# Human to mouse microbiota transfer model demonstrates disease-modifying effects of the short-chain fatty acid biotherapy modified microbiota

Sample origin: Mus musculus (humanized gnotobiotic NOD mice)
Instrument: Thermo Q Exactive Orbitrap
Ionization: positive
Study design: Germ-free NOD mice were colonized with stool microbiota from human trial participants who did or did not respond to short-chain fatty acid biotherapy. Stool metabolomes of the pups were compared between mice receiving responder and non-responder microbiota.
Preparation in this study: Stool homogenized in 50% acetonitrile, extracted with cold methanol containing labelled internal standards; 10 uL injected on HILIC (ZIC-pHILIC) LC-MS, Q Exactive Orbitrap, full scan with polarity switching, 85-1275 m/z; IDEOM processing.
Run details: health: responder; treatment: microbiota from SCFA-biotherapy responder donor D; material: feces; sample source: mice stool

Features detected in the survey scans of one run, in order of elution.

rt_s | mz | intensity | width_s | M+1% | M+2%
650 | 148.0394 | 2.2e6 | 9 | - | -
650 | 159.0635 | 1.3e6 | 19 | - | -
650 | 279.1343 | 1.1e6 | 29 | - | -
651 | 537.1685 | 4.6e6 | 9 | 34 | -
651 | 272.1252 | 4.6e6 | 26 | - | -
651 | 214.1192 | 4.2e6 | 14 | - | -
651 | 187.0583 | 3.4e6 | 19 | - | -
651 | 248.1496 | 3.1e6 | 15 | - | -
651 | 252.0248 | 2.8e6 | 17 | - | -
651 | 134.0603 | 2.3e6 | 12 | - | -
651 | 153.0543 | 1.6e6 | 18 | - | -
651 | 358.1342 | 1.4e6 | 14 | - | -
651 | 317.1710 | 1.1e6 | 38 | - | -
652 | 360.1652 | 5.5e6 | 22 | - | -
652 | 498.1240 | 4.7e6 | 13 | 36 | -
652 | 327.1541 | 4.4e6 | 15 | - | -
652 | 227.1282 | 4.3e6 | 17 | - | -
652 | 288.1435 | 3.5e6 | 15 | - | -
652 | 146.0717 | 2.5e6 | 24 | - | -
652 | 266.0889 | 2.1e6 | 29 | - | -
652 | 342.1564 | 1.7e6 | 6 | - | -
652 | 165.0762 | 1.7e6 | 21 | - | -
652 | 208.1380 | 1.4e6 | 9 | - | -
652 | 497.1402 | 1.3e6 | 9 | - | -
652 | 328.1381 | 1.2e6 | 31 | - | -
652 | 406.1714 | 1.1e6 | 17 | - | -
652 | 206.1392 | 1.1e6 | 19 | - | -
653 | 217.1186 | 5.7e6 | 22 | - | -
653 | 225.0987 | 5.6e6 | 19 | - | -
653 | 196.1085 | 4.3e6 | 16 | - | -
653 | 213.0980 | 3.2e6 | 112 | - | -
653 | 559.1509 | 2.8e6 | 13 | - | -
653 | 324.1114 | 2.6e6 | 11 | - | -
653 | 278.1124 | 2.5e6 | 12 | - | -
653 | 454.2379 | 2.1e6 | 12 | - | -
653 | 368.1462 | 1.7e6 | 19 | - | -
653 | 260.1028 | 1.7e6 | 14 | - | -
653 | 342.1550 | 1.6e6 | 35 | - | -
653 | 558.1681 | 1.6e6 | 13 | - | -
653 | 398.1671 | 1.4e6 | 15 | - | -
653 | 355.1495 | 1.3e6 | 9 | - | -
653 | 348.1559 | 1.3e6 | 16 | - | -
653 | 218.1134 | 1.2e6 | 44 | - | -
653 | 271.0809 | 1.2e6 | 21 | - | -
654 | 295.1421 | 5.2e6 | 15 | - | -
654 | 138.0432 | 2.7e6 | 15 | - | -
654 | 536.1847 | 2.7e6 | 10 | - | -
654 | 349.1517 | 2.5e6 | 8 | - | -
654 | 319.1503 | 2.0e6 | 20 | - | -
654 | 334.1766 | 2.0e6 | 17 | - | -
654 | 147.0655 | 1.5e6 | 44 | - | -
654 | 116.0496 | 1.2e6 | 15 | - | -
655 | 175.0795 | 3.2e6 | 13 | - | -
655 | 265.1186 | 2.7e6 | 21 | - | -
655 | 332.1333 | 1.1e6 | 47 | - | -
656 | 324.1301 | 3.0e6 | 30 | - | -
656 | 205.0825 | 1.7e6 | 15 | - | -
656 | 371.1579 | 1.4e6 | 58 | - | -
656 | 258.1455 | 1.2e6 | 30 | - | -
657 | 301.0896 | 4.1e6 | 33 | - | -
657 | 305.1499 | 2.4e6 | 15 | - | -
657 | 219.0877 | 2.2e6 | 17 | - | -
657 | 183.0963 | 1.6e6 | 17 | - | -
657 | 169.0694 | 1.6e6 | 11 | - | -
658 | 565.1564 | 1.2e6 | 28 | - | -
658 | 457.2053 | 1.1e6 | 5 | - | -
659 | 399.1759 | 4.8e6 | 24 | 41 | -
659 | 275.1436 | 2.1e6 | 20 | - | -
659 | 312.1564 | 1.8e6 | 19 | - | -
659 | 384.1884 | 1.8e6 | 16 | - | -
659 | 421.1593 | 1.5e6 | 10 | - | -
659 | 276.1202 | 1.2e6 | 15 | - | -
659 | 223.0959 | 1.1e6 | 21 | - | -
660 | 243.1230 | 5.9e6 | 15 | - | -
660 | 374.2175 | 1.3e6 | 7 | - | -
661 | 304.1759 | 2.3e6 | 16 | - | -
661 | 100.0758 | 2.3e6 | 17 | - | -
661 | 175.0719 | 1.7e6 | 15 | - | -
661 | 375.2241 | 1.3e6 | 47 | - | -
661 | 380.1820 | 1.1e6 | 7 | - | -
662 | 260.1496 | 5.9e6 | 17 | - | -
662 | 210.0767 | 4.0e6 | 40 | - | -
662 | 265.1052 | 3.8e6 | 15 | - | -
662 | 225.1125 | 3.6e6 | 15 | - | -
662 | 214.1080 | 3.1e6 | 25 | - | -
662 | 283.0910 | 2.0e6 | 12 | - | -
662 | 148.0607 | 1.8e6 | 15 | - | -
662 | 256.0933 | 1.2e6 | 22 | - | -
662 | 366.1659 | 1.1e6 | 14 | - | -
663 | 375.1920 | 4.9e6 | 17 | - | -
663 | 86.0965 | 3.6e6 | 17 | - | -
663 | 213.0873 | 2.9e6 | 27 | - | -
663 | 179.1071 | 2.7e6 | 13 | - | -
663 | 323.1605 | 1.6e6 | 25 | - | -
663 | 362.1564 | 1.5e6 | 20 | - | -
663 | 359.1446 | 1.5e6 | 23 | - | -
663 | 207.1025 | 1.2e6 | 9 | - | -
663 | 344.1322 | 1.1e6 | 28 | - | -
663 | 92.1104 | 1.1e6 | 16 | - | -
664 | 176.1286 | 4.0e6 | 21 | - | -
665 | 236.0923 | 4.8e6 | 21 | 16 | -
665 | 183.0748 | 2.8e6 | 16 | - | -
665 | 297.1810 | 2.2e6 | 15 | - | -
665 | 387.1872 | 1.3e6 | 20 | - | -
665 | 397.1613 | 1.3e6 | 12 | - | -
665 | 494.2237 | 1.1e6 | 10 | - | -
666 | 255.1457 | 1.4e6 | 18 | - | -
666 | 209.0925 | 1.1e6 | 24 | - | -
667 | 176.0923 | 5.7e6 | 17 | - | -
667 | 152.0705 | 1.6e6 | 14 | - | -
667 | 227.1142 | 1.6e6 | 19 | - | -
667 | 236.0669 | 1.4e6 | 15 | - | -
667 | 291.1061 | 1.4e6 | 36 | - | -
667 | 376.1946 | 1.2e6 | 18 | - | -
667 | 147.0767 | 1.1e6 | 18 | - | -
668 | 252.0869 | 4.6e6 | 19 | - | -
668 | 187.0718 | 4.1e6 | 18 | - | -
668 | 447.1545 | 2.9e6 | 13 | - | -
668 | 278.1501 | 1.5e6 | 27 | - | -
668 | 332.1487 | 1.4e6 | 23 | - | -
668 | 292.1660 | 1.4e6 | 21 | - | -
668 | 277.1037 | 1.3e6 | 42 | - | -
668 | 284.0748 | 1.3e6 | 17 | - | -
668 | 238.0823 | 1.3e6 | 16 | - | -
668 | 225.0874 | 2.9e6 | 22 | - | -
668 | 334.0925 | 2.3e6 | 18 | - | -
668 | 346.0919 | 2.0e6 | 15 | - | -
668 | 118.0774 | 1.8e6 | 16 | - | -
669 | 322.1764 | 2.0e6 | 9 | - | -
669 | 190.0715 | 1.6e6 | 27 | - | -
670 | 202.1081 | 4.7e6 | 34 | - | -
670 | 273.1078 | 4.2e6 | 23 | - | -
670 | 289.0913 | 2.0e6 | 57 | - | -
670 | 353.1712 | 2.0e6 | 33 | - | -
670 | 243.0979 | 2.0e6 | 33 | - | -
670 | 285.1441 | 1.7e6 | 134 | - | -
670 | 299.1732 | 1.6e6 | 8 | - | -
670 | 203.1396 | 1.4e6 | 19 | - | -
670 | 170.0929 | 1.3e6 | 16 | - | -
670 | 288.0887 | 1.2e6 | 30 | - | -
670 | 174.0962 | 1.2e6 | 19 | - | -
671 | 344.1492 | 3.0e6 | 11 | - | -
671 | 315.1572 | 2.9e6 | 14 | - | -
671 | 371.1813 | 1.3e6 | 37 | - | -
671 | 457.1125 | 1.2e6 | 14 | - | -
671 | 231.0862 | 1.2e6 | 27 | - | -
672 | 369.1662 | 1.5e6 | 45 | - | -
672 | 298.1498 | 1.2e6 | 17 | - | -
672 | 300.1061 | 1.2e6 | 49 | - | -
672 | 322.1497 | 1.1e6 | 19 | - | -
673 | 118.0721 | 2.0e6 | 18 | - | -
673 | 266.1603 | 1.7e6 | 12 | - | -
673 | 372.1810 | 1.6e6 | 19 | - | -
673 | 267.1342 | 1.1e6 | 49 | - | -
673 | 150.0898 | 1.1e6 | 7 | - | -
673 | 356.1463 | 1.1e6 | 11 | - | -
673 | 248.0770 | 1.1e6 | 8 | - | -
673 | 119.0841 | 1.1e6 | 19 | - | -
674 | 472.1988 | 2.8e6 | 10 | - | -
674 | 206.1394 | 1.4e6 | 14 | - | -
675 | 104.1070 | 2.8e6 | 12 | - | -
675 | 211.0949 | 1.9e6 | 12 | - | -
675 | 214.0824 | 1.5e6 | 20 | - | -
675 | 321.0758 | 1.4e6 | 21 | - | -
675 | 375.1582 | 1.3e6 | 39 | - | -
675 | 351.1551 | 1.1e6 | 58 | - | -
675 | 352.1507 | 1.1e6 | 22 | - | -
675 | 476.3296 | 1.1e6 | 21 | - | -
676 | 494.1790 | 5.7e6 | 11 | - | -
676 | 239.1395 | 3.6e6 | 35 | - | -
676 | 353.1348 | 1.2e6 | 29 | - | -
677 | 144.6181 | 5.2e6 | 13 | - | -
677 | 158.0928 | 4.2e6 | 16 | - | -
677 | 191.1032 | 3.6e6 | 24 | - | -
677 | 288.2287 | 3.2e6 | 15 | - | -
677 | 287.1631 | 2.2e6 | 11 | - | -
677 | 265.1551 | 2.0e6 | 15 | - | -
677 | 346.1493 | 1.6e6 | 22 | - | -
677 | 194.1182 | 1.3e6 | 89 | - | -
677 | 270.1460 | 1.1e6 | 35 | - | -
678 | 188.1034 | 3.9e6 | 20 | - | -
678 | 195.1135 | 2.8e6 | 13 | - | -
678 | 333.1559 | 2.2e6 | 12 | - | -
678 | 281.1618 | 1.4e6 | 13 | - | -
678 | 191.0489 | 1.2e6 | 17 | - | -
679 | 333.1159 | 6.0e6 | 11 | - | -
679 | 236.1285 | 2.8e6 | 14 | - | -
679 | 280.1658 | 1.9e6 | 20 | - | -
679 | 468.1721 | 1.8e6 | 17 | - | -
679 | 339.1683 | 1.2e6 | 19 | - | -
679 | 151.0623 | 4.6e6 | 16 | - | -
679 | 271.1289 | 3.1e6 | 69 | - | -
679 | 253.1187 | 2.6e6 | 38 | - | -
679 | 343.1983 | 2.4e6 | 20 | - | -
679 | 367.1502 | 1.9e6 | 33 | - | -
679 | 259.0795 | 1.1e6 | 70 | - | -
680 | 104.0530 | 2.9e6 | 13 | - | -
680 | 328.1522 | 1.1e6 | 17 | - | -
681 | 345.1298 | 2.2e6 | 20 | - | -
681 | 415.1819 | 1.5e6 | 28 | - | -
